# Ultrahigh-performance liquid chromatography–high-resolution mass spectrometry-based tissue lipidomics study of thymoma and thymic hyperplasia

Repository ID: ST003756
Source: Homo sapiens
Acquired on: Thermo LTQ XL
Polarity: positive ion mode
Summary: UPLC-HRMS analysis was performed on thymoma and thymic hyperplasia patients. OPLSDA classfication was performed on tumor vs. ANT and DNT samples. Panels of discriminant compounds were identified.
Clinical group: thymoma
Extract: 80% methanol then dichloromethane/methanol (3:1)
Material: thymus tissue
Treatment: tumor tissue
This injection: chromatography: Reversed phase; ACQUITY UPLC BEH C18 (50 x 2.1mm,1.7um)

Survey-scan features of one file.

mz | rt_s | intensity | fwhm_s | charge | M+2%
786.444 | 548 | 1.7e4 | 5 | - | -
965.657 | 548 | 1.5e4 | 4 | - | -
810.303 | 548 | 1.5e4 | 12 | - | -
810.229 | 548 | 1.4e4 | 10 | - | -
811.577 | 549 | 8.6e4 | 21 | - | -
769.554 | 549 | 6.3e4 | 18 | - | -
810.490 | 549 | 6.0e4 | 16 | 1 | -
795.571 | 549 | 5.5e4 | 12 | 1 | -
810.720 | 549 | 4.7e4 | 12 | 1 | -
761.641 | 549 | 4.1e4 | 8 | - | -
734.543 | 549 | 2.9e4 | 10 | - | -
826.628 | 549 | 2.5e4 | 6 | - | -
762.523 | 549 | 1.7e4 | 8 | - | -
810.369 | 549 | 1.6e4 | 11 | - | -
815.576 | 549 | 1.5e4 | 4 | - | -
757.622 | 550 | 8.5e4 | 15 | 1 | 13
810.529 | 550 | 7.7e4 | 19 | 1 | -
810.674 | 550 | 7.3e4 | 13 | 1 | 24
811.651 | 550 | 7.0e4 | 20 | - | -
810.518 | 550 | 5.9e4 | 11 | - | -
810.695 | 550 | 5.5e4 | 14 | 1 | 32
810.499 | 550 | 5.2e4 | 18 | 1 | -
196.850 | 550 | 5.1e4 | 8 | - | -
786.505 | 550 | 3.6e4 | 12 | - | -
836.645 | 550 | 2.6e4 | 12 | - | -
198.742 | 550 | 2.1e4 | 10 | - | -
429.184 | 550 | 1.9e4 | 7 | - | -
833.583 | 550 | 1.6e4 | 11 | - | -
762.663 | 550 | 1.3e4 | 8 | - | -
196.931 | 550 | 1.2e4 | 11 | - | -
809.599 | 550 | 1.2e4 | 11 | - | -
784.640 | 551 | 7.1e4 | 14 | 1 | -
273.493 | 551 | 3.3e4 | 11 | - | -
810.417 | 551 | 2.7e4 | 15 | - | -
651.499 | 551 | 1.4e4 | 14 | - | -
761.553 | 551 | 7.7e4 | 6 | - | -
198.745 | 551 | 2.6e4 | 7 | - | -
786.384 | 551 | 1.5e4 | 7 | 3 | -
836.577 | 551 | 1.5e4 | 7 | - | -
786.825 | 551 | 1.3e4 | 7 | - | -
